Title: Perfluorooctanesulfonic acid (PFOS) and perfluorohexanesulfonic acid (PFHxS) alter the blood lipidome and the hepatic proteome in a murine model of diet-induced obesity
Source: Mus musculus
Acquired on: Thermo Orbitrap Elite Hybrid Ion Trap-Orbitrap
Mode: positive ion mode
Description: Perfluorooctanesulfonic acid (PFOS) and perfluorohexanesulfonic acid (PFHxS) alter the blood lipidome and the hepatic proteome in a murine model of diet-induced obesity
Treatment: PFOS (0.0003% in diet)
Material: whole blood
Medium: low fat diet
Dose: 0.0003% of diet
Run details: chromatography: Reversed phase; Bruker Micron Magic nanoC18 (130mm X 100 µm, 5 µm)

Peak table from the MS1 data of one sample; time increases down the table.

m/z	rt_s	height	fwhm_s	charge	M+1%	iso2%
463.146	773	1.7e4	907	-	-	-
464.143	773	1.2e4	1364	-	-	-
395.062	773	1.5e3	235	-	-	-
361.032	773	1.1e3	139	-	-	-
385.153	773	1.1e3	280	-	-	-
449.096	774	9.4e2	37	-	-	-
433.047	774	8.9e2	48	-	-	-
603.084	774	8.2e2	48	-	-	-
450.873	784	3.1e3	18	-	-	-
456.864	784	2.3e3	18	-	-	-
389.251	784	1.6e3	16	-	-	-
551.218	784	1.1e3	68	-	-	-
393.297	785	1.9e4	48	1	21	3
430.888	785	1.8e4	18	-	-	-
371.315	785	5.9e3	37	1	23	-
441.298	785	4.9e3	440	-	-	-
392.288	785	3.0e3	59	-	-	-
469.329	785	2.2e3	68	-	-	-
359.240	785	1.2e3	316	-	-	-
447.346	785	1.2e3	77	-	-	-
358.049	785	8.0e2	76	-	-	-
399.005	785	7.1e2	49	-	-	-
580.105	787	4.8e3	1302	-	-	-
415.273	787	1.1e3	92	-	-	-
432.885	788	1.4e4	18	1	8	41
428.891	788	9.1e3	18	1	8	-
452.870	790	6.1e3	18	-	-	-
454.867	790	4.6e3	18	1	10	-
614.178	790	1.9e3	323	-	-	-
431.891	790	1.6e3	18	-	-	-
436.879	790	1.4e3	22	-	-	-
597.132	790	1.4e3	161	-	-	-
455.313	790	8.9e2	141	-	-	-
385.235	790	7.2e2	40	-	-	-
464.150	793	1.2e3	18	-	-	-
816.214	793	8.9e2	124	-	-	-
685.203	796	9.9e3	200	1	63	-
758.221	796	4.7e3	34	-	-	-
689.158	798	2.4e3	11	-	-	-
761.219	798	1.1e3	26	-	-	-
744.192	798	7.9e2	18	-	-	-
449.121	799	1.6e3	245	-	-	-
413.058	799	1.1e3	30	-	-	-
523.140	801	1.1e3	38	-	-	-
433.089	819	8.3e2	20	-	-	-
397.123	825	1.4e3	17	-	-	-
555.173	828	1.4e3	265	-	-	-
603.085	830	7.5e2	43	-	-	-
399.251	834	8.4e2	66	-	-	-
637.093	834	8.1e2	46	-	-	-
625.237	835	1.2e3	119	-	-	-
476.199	843	1.6e3	385	-	-	-
544.117	844	1.3e3	433	-	-	-
417.040	844	9.4e2	62	-	-	-
579.106	847	1.1e4	1523	-	-	-
426.291	854	1.3e3	275	-	-	-
369.129	856	5.7e3	13	-	-	-
391.110	856	2.0e3	16	-	-	-
508.083	858	1.0e3	60	-	-	-
691.156	858	1.0e3	173	-	-	-
618.137	858	8.3e2	48	-	-	-
626.233	861	7.3e2	32	-	-	-
617.136	864	1.6e3	155	-	-	-
524.133	864	7.2e2	65	-	-	-
709.825	864	7.1e2	31	-	-	-
483.133	865	8.3e2	144	-	-	-
419.995	868	8.5e2	35	-	-	-
419.316	870	2.2e3	447	-	-	-
688.198	870	8.9e2	25	-	-	-
596.132	871	2.4e3	424	-	-	-
476.003	871	7.6e2	11	-	-	-
465.142	883	2.7e3	531	-	-	-
401.984	883	1.2e3	78	-	-	-
436.879	892	1.5e3	20	-	-	-
407.096	893	2.4e3	17	-	-	-
456.864	893	1.4e3	16	-	-	-
447.123	908	7.8e3	737	-	-	-
832.241	908	1.1e3	60	-	-	-
761.220	908	9.0e2	29	-	-	-
470.332	908	7.7e2	45	-	-	-
430.888	912	2.2e4	7	1	11	86
428.891	912	1.0e4	7	-	-	-
452.870	912	8.0e3	6	-	-	-
434.882	912	7.5e3	7	-	-	-
454.867	912	6.0e3	7	-	-	-
450.873	912	3.5e3	6	-	-	-
456.864	912	2.6e3	7	-	-	-
550.217	912	2.4e3	426	-	-	-
389.251	912	1.7e3	11	-	-	-
541.159	912	7.7e2	50	-	-	-
448.099	914	9.5e2	117	-	-	-
1053.773	915	8.8e2	42	-	-	-
351.099	915	8.0e2	20	-	-	-
493.049	915	7.6e2	13	-	-	-
433.065	917	8.6e2	15	-	-	-
441.150	923	1.4e3	12	-	-	-
698.255	926	1.1e3	131	-	-	-
452.870	930	5.8e3	13	1	11	79
372.319	930	1.3e3	65	-	-	-
414.270	932	7.7e3	433	1	16	-
450.873	932	3.3e3	8	-	-	-
456.864	932	1.9e3	13	-	-	-
389.251	932	1.7e3	13	-	-	-
431.892	932	1.6e3	29	-	-	-
483.076	932	1.3e3	338	-	-	-
358.071	937	1.5e3	34	-	-	-
399.005	937	7.4e2	29	-	-	-
376.899	938	7.7e2	63	-	-	-
432.885	940	1.3e4	27	-	-	-
428.891	940	8.9e3	30	1	9	-
557.095	940	1.3e3	78	1	33	-
655.122	944	1.0e3	176	-	-	-
391.173	946	1.2e3	15	-	-	-
534.191	946	9.7e2	29	-	-	-
413.155	951	2.3e3	18	-	-	-
450.113	955	9.1e2	86	-	-	-
456.864	966	2.5e3	9	-	-	-
389.251	974	1.8e3	22	-	-	-
598.129	974	1.2e3	35	-	-	-
470.332	974	7.4e2	54	-	-	-
430.888	976	1.8e4	9	1	10	83
428.891	976	8.5e3	9	1	13	-
434.882	976	6.2e3	9	-	-	-
452.870	976	5.4e3	9	1	11	90
450.873	976	2.7e3	9	-	-	-
456.864	976	1.7e3	7	-	-	-
436.879	976	1.7e3	10	-	-	-
615.179	976	7.9e2	24	-	-	-
373.220	976	7.2e2	22	-	-	-
577.261	980	8.9e2	7	-	-	-
456.864	987	1.9e3	9	-	-	-
389.251	990	1.1e3	7	-	-	-
451.122	992	4.1e3	14	1	16	-
540.158	992	2.7e3	389	-	-	-
365.178	992	1.5e3	21	1	29	-
350.187	992	1.3e3	14	-	-	-
407.096	992	7.3e2	12	-	-	-
363.022	994	8.9e2	22	-	-	-
389.112	997	9.0e2	41	-	-	-
523.140	999	8.3e2	52	-	-	-
600.869	1001	1.5e3	11	-	-	-
730.826	1001	1.2e3	16	-	-	-
594.852	1001	1.0e3	41	-	-	-
754.804	1001	7.9e2	11	-	-	-
657.822	1001	7.8e2	114	-	-	-
424.897	1002	2.1e3	9	-	-	-
588.855	1002	9.7e2	7	-	-	-
481.834	1002	9.5e2	10	-	-	-
866.801	1002	9.3e2	10	-	-	-
648.848	1002	8.3e2	11	-	-	-
379.194	1005	9.1e2	24	-	-	-
744.193	1005	7.6e2	55	-	-	-
398.241	1010	1.6e3	40	-	-	-
485.359	1010	1.6e3	17	-	-	-
409.114	1010	1.3e3	61	-	-	-
429.895	1010	9.0e2	9	-	-	-
816.214	1010	8.1e2	59	-	-	-
377.178	1012	1.4e3	10	-	-	-
442.301	1012	1.3e3	63	-	-	-
417.040	1012	7.9e2	60	-	-	-
833.241	1012	7.6e2	28	-	-	-
436.870	1014	8.2e2	58	-	-	-
379.916	1016	2.0e3	8	-	-	-
685.845	1016	7.9e2	53	-	-	-
761.220	1017	8.0e2	63	-	-	-
832.821	1021	3.6e3	20	-	-	-
645.849	1021	3.5e3	27	-	-	-
452.881	1021	3.0e3	18	1	19	16
509.874	1021	2.4e3	17	-	-	-
736.843	1021	2.4e3	27	-	-	-
917.798	1021	2.0e3	72	-	-	-
730.826	1021	1.5e3	26	-	-	-
866.801	1021	1.1e3	9	-	-	-
537.858	1021	1.0e3	41	-	-	-
708.819	1021	9.9e2	43	-	-	-
566.828	1021	9.2e2	42	-	-	-
702.803	1021	8.0e2	43	-	-	-
573.850	1021	7.7e2	50	-	-	-
793.797	1021	7.2e2	43	-	-	-
420.319	1021	7.1e2	112	-	-	-
458.861	1026	7.6e2	15	-	-	-
457.181	1029	7.6e2	7	-	-	-
430.888	1030	2.8e4	13	1	8	76
428.891	1030	1.3e4	15	1	8	-
434.882	1030	9.0e3	15	-	-	-
452.870	1030	7.1e3	13	-	-	-
454.867	1030	7.0e3	13	-	-	-
450.873	1030	4.2e3	13	-	-	-
456.864	1030	2.7e3	15	-	-	-
436.879	1030	1.8e3	13	-	-	-
389.178	1038	8.9e3	10	1	13	-
367.196	1038	1.4e3	13	-	-	-
702.803	1043	7.2e2	30	-	-	-
356.073	1046	4.6e3	20	-	-	-
1104.771	1047	8.6e2	58	-	-	-
781.824	1049	3.0e3	16	-	-	-
872.818	1049	1.5e3	59	-	-	-
618.830	1049	1.2e3	24	-	-	-
724.830	1049	8.9e2	20	-	-	-
697.850	1049	8.5e2	31	-	-	-
576.844	1049	7.8e2	30	-	-	-
821.820	1049	7.7e2	55	-	-	-
350.187	1053	4.6e3	9	-	-	-
430.888	1055	2.3e4	9	1	11	78
428.891	1055	1.1e4	9	1	11	-
434.882	1055	7.7e3	9	-	-	-
452.870	1055	7.7e3	9	-	-	-
454.867	1055	6.2e3	9	-	-	-
450.873	1055	3.8e3	9	-	-	-
456.864	1055	2.4e3	9	-	-	-
436.879	1055	2.3e3	7	-	-	-
389.251	1055	1.9e3	9	-	-	-
409.204	1061	1.4e3	14	-	-	-
404.249	1061	1.1e3	15	-	-	-
535.143	1061	8.3e2	15	-	-	-
521.848	1066	9.0e2	29	-	-	-
1008.793	1066	8.4e2	84	-	-	-
452.870	1069	4.4e3	8	-	-	-
454.867	1069	4.3e3	8	-	-	-
450.873	1069	2.2e3	8	-	-	-
520.848	1069	8.3e2	20	-	-	-
393.209	1072	9.1e3	14	1	20	-
495.148	1072	3.2e3	11	-	-	-
473.166	1072	1.3e3	8	-	-	-
534.864	1072	1.1e3	11	-	-	-
574.856	1072	1.1e3	19	-	-	-
423.220	1072	8.9e2	20	-	-	-
489.131	1072	7.6e2	14	-	-	-
363.162	1075	6.1e3	11	1	17	-
358.207	1075	1.7e3	11	-	-	-
464.150	1075	9.8e2	13	-	-	-
389.178	1077	1.5e3	13	-	-	-
356.280	1077	1.2e3	95	-	-	-
419.995	1078	8.8e2	24	-	-	-
761.220	1078	7.2e2	61	-	-	-
838.837	1083	3.9e3	10	-	-	-
923.815	1083	2.3e3	7	-	-	-
708.820	1083	1.0e3	25	-	-	-
572.845	1083	8.2e2	88	-	-	-
585.375	1086	1.2e3	24	-	-	-
430.888	1089	1.7e4	8	1	8	75
428.891	1089	7.8e3	8	-	-	-
434.882	1089	5.1e3	14	-	-	-
452.870	1089	4.6e3	8	-	-	-
454.867	1089	3.3e3	8	-	-	-
374.102	1092	1.2e3	229	1	39	-
631.353	1094	7.6e2	37	-	-	-
495.148	1100	1.1e3	26	-	-	-
428.249	1102	3.2e3	12	-	-	-
447.346	1102	7.6e2	21	-	-	-
433.204	1105	3.0e4	12	1	18	-
411.222	1105	6.1e3	12	1	19	-
398.241	1105	2.0e3	41	-	-	-
430.888	1106	2.1e4	17	-	-	-
432.885	1106	1.5e4	17	1	13	38
428.891	1106	9.3e3	17	1	11	-
452.870	1106	6.1e3	17	-	-	-
454.867	1106	5.8e3	17	-	-	-
450.873	1106	3.5e3	17	-	-	-
456.864	1106	2.1e3	17	-	-	-
389.251	1106	1.9e3	17	-	-	-
469.329	1106	1.4e3	22	1	33	-
436.879	1106	1.4e3	19	-	-	-
569.179	1106	1.0e3	8	-	-	-
373.219	1108	1.0e3	14	-	-	-
743.192	1110	1.7e3	14	-	-	-
690.159	1110	1.0e3	21	-	-	-
688.199	1110	8.6e2	36	-	-	-
1002.776	1110	7.7e2	76	-	-	-
431.891	1113	1.8e3	19	-	-	-
388.254	1115	1.5e4	11	1	16	-
371.227	1115	1.4e4	12	1	15	-
409.183	1115	7.5e2	11	-	-	-
453.231	1119	1.6e3	13	-	-	-
448.275	1119	1.2e3	12	-	-	-
467.246	1119	9.5e2	10	-	-	-
653.335	1119	8.3e2	36	-	-	-
539.267	1119	8.1e2	22	-	-	-
754.805	1120	8.7e2	50	-	-	-
896.797	1122	8.1e2	45	-	-	-
566.828	1125	7.8e2	40	-	-	-
1240.745	1126	7.2e2	37	-	-	-
579.170	1129	2.4e3	10	-	-	-
478.234	1129	1.6e3	11	-	-	-
557.187	1129	8.4e2	17	-	-	-
784.823	1131	7.3e2	31	-	-	-
438.842	1131	7.1e2	20	-	-	-
515.891	1132	4.0e3	44	-	-	-
1110.787	1132	1.2e3	33	-	-	-
1195.766	1132	8.2e2	43	-	-	-
974.812	1133	1.9e3	15	-	-	-
760.822	1133	9.6e2	49	-	-	-
523.139	1133	9.4e2	17	-	-	-
517.192	1136	1.2e3	19	-	-	-
1008.793	1136	8.4e2	46	-	-	-
724.830	1136	7.6e2	30	-	-	-
560.871	1139	5.8e3	51	-	-	-
736.843	1139	2.5e3	37	-	-	-
923.815	1139	2.2e3	46	-	-	-
730.827	1139	1.7e3	21	-	-	-
872.818	1139	1.5e3	42	-	-	-
1059.790	1139	1.4e3	44	-	-	-
376.899	1139	1.4e3	50	-	-	-
402.233	1139	1.3e3	13	-	-	-
436.870	1139	9.9e2	36	-	-	-
648.849	1139	8.8e2	45	-	-	-
681.228	1139	7.1e2	21	-	-	-
430.914	1141	9.3e3	25	1	8	-
696.846	1141	5.5e3	44	-	-	-
566.888	1141	5.0e3	29	-	-	-
702.863	1141	4.1e3	42	1	15	-
838.838	1141	4.0e3	26	-	-	-
787.841	1141	3.9e3	37	-	-	-
651.866	1141	3.8e3	42	-	-	-
645.849	1141	3.7e3	31	-	-	-
781.824	1141	3.2e3	50	-	-	-
832.821	1141	3.1e3	44	-	-	-
452.881	1141	2.7e3	26	1	25	20
968.795	1141	1.9e3	44	-	-	-
379.916	1141	1.8e3	33	-	-	-
600.869	1141	1.8e3	15	-	-	-
917.798	1141	1.7e3	25	-	-	-
1053.773	1141	1.2e3	57	-	-	-
1104.771	1141	1.2e3	46	-	-	-
537.858	1141	9.3e2	48	-	-	-
708.819	1141	9.3e2	15	-	-	-
588.856	1141	8.9e2	53	-	-	-
709.824	1141	8.9e2	97	-	-	-
624.847	1141	8.6e2	52	-	-	-
385.207	1141	8.3e2	12	-	-	-
573.850	1141	8.2e2	28	-	-	-
433.204	1144	4.8e3	7	-	-	-
407.189	1144	2.8e3	13	-	-	-
411.222	1145	1.6e3	10	-	-	-
464.150	1145	8.8e2	16	-	-	-
509.874	1147	2.5e3	31	-	-	-
464.894	1147	1.3e3	55	-	-	-
356.073	1148	4.4e3	14	-	-	-
1189.749	1148	9.3e2	48	-	-	-
475.194	1152	8.5e2	11	-	-	-
497.176	1155	8.5e2	11	-	-	-
541.159	1155	8.2e2	43	-	-	-
472.275	1161	1.3e4	14	1	22	-
455.249	1165	1.5e4	12	1	20	-
583.294	1165	1.1e3	32	-	-	-
511.273	1167	1.2e3	18	-	-	-
492.301	1169	1.7e3	12	-	-	-
497.257	1169	1.6e3	15	-	-	-
626.233	1169	7.4e2	66	-	-	-
600.868	1171	1.5e3	15	-	-	-
399.127	1171	1.3e3	12	-	-	-
415.254	1172	2.4e4	12	1	20	-
377.146	1172	4.6e3	12	1	22	-
453.210	1172	1.1e3	18	-	-	-
506.317	1172	1.0e3	8	-	-	-
911.853	1177	8.6e2	7	-	-	-
1104.770	1178	7.6e2	11	-	-	-
920.858	1180	9.9e2	33	-	-	-
932.350	1180	7.7e2	19	-	-	-
456.864	1182	2.1e3	13	-	-	-
596.258	1182	1.5e3	15	-	-	-
436.879	1182	1.3e3	39	-	-	-
430.888	1185	1.6e4	30	1	11	-
428.891	1185	7.9e3	29	-	-	-
452.870	1185	5.2e3	29	-	-	-
454.867	1185	4.6e3	12	-	-	-
623.195	1185	4.1e3	13	1	24	-
450.873	1185	2.8e3	12	-	-	-
601.213	1185	1.9e3	13	-	-	-
433.889	1185	1.3e3	21	-	-	-
615.179	1185	8.4e2	273	-	-	-
627.838	1187	1.5e3	10	2	56	-
618.240	1187	9.6e2	25	-	-	-
470.332	1187	7.3e2	13	-	-	-
584.204	1190	1.0e3	10	-	-	-
866.801	1192	8.2e2	13	-	-	-
708.819	1192	7.5e2	14	-	-	-
556.263	1193	1.4e3	18	-	-	-
921.360	1193	1.1e3	8	-	-	-
537.858	1193	7.8e2	11	-	-	-
451.215	1195	5.2e3	10	1	16	-
446.260	1195	3.2e3	11	1	19	-
583.201	1195	2.7e3	19	-	-	-
561.219	1195	1.2e3	16	-	-	-
429.233	1195	1.1e3	11	-	-	-
578.246	1195	8.0e2	17	-	-	-
627.320	1198	1.2e3	39	-	-	-
670.151	1198	1.1e3	71	-	-	-
622.365	1198	7.3e2	36	-	-	-
472.275	1200	2.0e3	13	1	27	-
477.231	1201	9.5e3	13	1	19	-
455.249	1201	3.1e3	15	1	27	-
377.178	1203	9.6e2	33	-	-	-
618.830	1206	7.7e2	61	-	-	-
537.231	1211	1.1e3	16	-	-	-
657.231	1213	2.7e3	10	-	-	-
541.283	1213	1.9e3	17	-	-	-
536.327	1213	1.9e3	17	-	-	-
555.299	1213	1.2e3	15	-	-	-
507.109	1213	8.8e2	28	-	-	-
